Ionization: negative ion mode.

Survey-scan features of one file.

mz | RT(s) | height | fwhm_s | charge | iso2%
114.936 | 735 | 1.8e1 | 4 | - | -
445.220 | 735 | 7.1e0 | 4 | - | -
112.986 | 736 | 1.2e1 | 9 | - | -
162.982 | 737 | 1.4e1 | 6 | - | -
188.850 | 737 | 7.1e0 | 6 | - | -
178.981 | 737 | 7.1e0 | 4 | - | -
125.929 | 738 | 2.6e1 | 27 | - | -
200.857 | 738 | 1.6e1 | 5 | - | -
127.874 | 738 | 1.5e1 | 3 | - | -
117.930 | 738 | 3.6e1 | 4 | - | -
199.855 | 738 | 2.0e1 | 12 | - | -
145.929 | 738 | 1.1e1 | 3 | - | -
135.897 | 738 | 8.1e0 | 7 | - | -
229.022 | 738 | 5.1e0 | 4 | - | -
151.881 | 739 | 5.1e0 | 4 | - | -
174.826 | 739 | 5.1e0 | 6 | - | -
173.871 | 740 | 1.2e1 | 3 | - | -
311.165 | 740 | 2.8e1 | 5 | - | -
270.856 | 740 | 7.1e0 | 5 | - | -
200.853 | 741 | 1.3e1 | 5 | - | -
177.858 | 741 | 4.1e0 | 5 | - | -
114.941 | 742 | 1.7e1 | 4 | - | -
485.284 | 742 | 2.6e1 | 4 | - | -
118.924 | 742 | 1.5e1 | 5 | - | -
114.931 | 743 | 1.6e1 | 5 | - | -
205.834 | 743 | 4.1e0 | 4 | - | -
128.933 | 743 | 7.6e0 | 3 | - | -
144.921 | 744 | 1.6e1 | 3 | - | -
270.868 | 744 | 8.1e0 | 6 | - | -
125.872 | 745 | 2.0e1 | 4 | - | -
199.852 | 745 | 2.7e1 | 7 | - | -
405.266 | 747 | 2.1e1 | 5 | - | -
265.147 | 747 | 1.3e1 | 6 | - | -
113.925 | 747 | 8.2e0 | 6 | - | -
164.838 | 747 | 7.1e0 | 7 | - | -
178.861 | 747 | 6.1e0 | 5 | - | -
122.894 | 747 | 3.1e0 | 5 | - | -
103.918 | 747 | 1.1e1 | 4 | - | -
101.934 | 747 | 1.0e1 | 4 | - | -
118.929 | 747 | 1.0e1 | 7 | - | -
104.926 | 747 | 4.1e0 | 3 | - | -
136.894 | 748 | 1.8e1 | 12 | - | -
114.934 | 748 | 1.6e1 | 9 | - | -
125.877 | 749 | 1.8e1 | 8 | - | -
178.977 | 749 | 7.1e0 | 4 | - | -
217.851 | 750 | 8.1e0 | 5 | - | -
311.171 | 750 | 3.9e1 | 7 | - | -
234.811 | 750 | 7.1e0 | 5 | - | -
134.988 | 750 | 5.1e0 | 4 | - | -
128.929 | 750 | 4.4e0 | 5 | - | -
210.824 | 750 | 3.0e0 | 5 | - | -
183.858 | 750 | 3.0e0 | 4 | - | -
381.228 | 751 | 4.1e0 | 4 | - | -
199.808 | 752 | 1.6e1 | 4 | - | -
497.743 | 752 | 3.0e0 | 3 | - | -
170.833 | 753 | 1.6e1 | 5 | - | -
312.165 | 753 | 9.9e0 | 5 | - | -
143.869 | 753 | 6.1e0 | 7 | - | -
137.010 | 753 | 2.9e1 | 14 | - | -
160.844 | 753 | 1.2e1 | 3 | - | -
136.893 | 754 | 2.1e1 | 3 | - | -
153.873 | 754 | 7.5e0 | 5 | - | -
445.235 | 754 | 5.1e0 | 5 | - | -
144.922 | 755 | 2.0e1 | 5 | - | -
118.933 | 755 | 1.0e1 | 4 | - | -
173.866 | 755 | 1.3e1 | 4 | - | -
199.854 | 756 | 2.1e1 | 3 | - | -
118.997 | 756 | 4.4e0 | 3 | - | -
485.284 | 757 | 3.3e1 | 10 | - | -
161.867 | 757 | 9.1e0 | 4 | - | -
159.874 | 757 | 9.1e0 | 5 | - | -
178.983 | 757 | 8.1e0 | 8 | - | -
125.872 | 757 | 1.9e1 | 15 | - | -
195.810 | 757 | 1.2e1 | 6 | - | -
155.867 | 757 | 9.1e0 | 5 | - | -
145.931 | 757 | 8.7e0 | 3 | - | -
114.938 | 758 | 1.7e1 | 6 | - | -
134.995 | 758 | 8.1e0 | 2 | - | -
272.796 | 758 | 1.1e1 | 5 | - | -
126.928 | 758 | 6.1e0 | 8 | - | -
210.821 | 758 | 3.0e0 | 5 | - | -
401.799 | 760 | 5.1e0 | 5 | - | -
103.923 | 760 | 8.1e0 | 11 | - | -
168.840 | 760 | 7.1e0 | 3 | - | -
481.257 | 761 | 4.1e0 | 5 | - | -
145.922 | 761 | 8.1e0 | 3 | - | -
113.924 | 761 | 8.1e0 | 6 | - | -
207.836 | 761 | 8.0e0 | 8 | - | -
114.933 | 762 | 1.6e1 | 10 | - | -
197.810 | 762 | 1.6e1 | 11 | - | -
160.843 | 762 | 1.4e1 | 4 | - | -
183.021 | 762 | 1.1e1 | 2 | - | -
164.839 | 762 | 8.1e0 | 5 | - | -
159.872 | 763 | 9.1e0 | 5 | - | -
174.828 | 763 | 5.0e0 | 4 | - | -
112.987 | 763 | 1.0e1 | 4 | - | -
136.896 | 764 | 1.9e1 | 2 | - | -
146.941 | 764 | 1.2e1 | 5 | - | -
134.988 | 764 | 7.1e0 | 6 | - | -
120.897 | 764 | 3.0e0 | 2 | - | -
